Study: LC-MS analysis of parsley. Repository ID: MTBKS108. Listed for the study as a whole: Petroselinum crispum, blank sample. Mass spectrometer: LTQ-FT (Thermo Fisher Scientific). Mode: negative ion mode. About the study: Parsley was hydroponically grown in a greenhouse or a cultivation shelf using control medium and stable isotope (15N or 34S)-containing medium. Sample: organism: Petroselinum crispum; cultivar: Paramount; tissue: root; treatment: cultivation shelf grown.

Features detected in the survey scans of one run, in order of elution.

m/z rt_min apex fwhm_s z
1120.6262 73.14 1.8e4 33 -
747.0948 73.14 1.8e4 33 -
1124.1285 73.14 1.7e4 33 -
610.5706 73.14 1.5e4 28 -
1127.6530 73.14 1.5e4 30 -
560.3249 73.14 1.4e4 33 -
673.2261 73.14 1.3e4 28 -
481.1366 73.14 1.3e4 30 -
1125.8881 73.14 1.2e4 28 -
964.8370 73.18 2.3e4 33 -
843.1054 73.18 2.3e4 33 1
519.2149 73.18 2.3e4 35 1
750.2114 73.18 2.0e4 30 -
967.4322 73.18 1.8e4 35 -
287.0479 73.18 1.7e4 35 -
748.6497 73.18 1.7e4 28 -
959.6884 73.18 1.6e4 33 -
561.1992 73.18 1.5e4 35 -
653.2865 73.25 1.6e4 16 1
357.2184 73.32 1.9e4 18 -
644.3005 73.70 4.3e4 18 1
181.0718 73.70 1.3e4 28 -
824.4154 73.82 3.2e4 18 1
181.0713 73.95 1.5e4 77 1
630.2850 74.00 2.4e4 28 1
955.3181 74.08 2.0e4 18 1
811.4858 74.12 4.4e4 15 1
768.4253 74.25 1.7e4 15 1
362.1793 74.38 3.8e4 21 1
697.2281 74.50 5.5e4 18 1
618.2487 74.55 2.3e4 18 1
905.3029 74.76 3.7e4 35 1
357.2182 74.80 4.4e4 20 1
937.3074 74.93 6.1e4 17 1
394.9757 74.96 6.4e4 32 1
594.2553 75.01 6.5e4 22 1
867.3810 75.01 3.7e4 17 1
479.1922 75.01 2.4e4 22 1
564.2384 75.01 2.3e4 22 1
175.0244 75.01 1.5e4 25 -
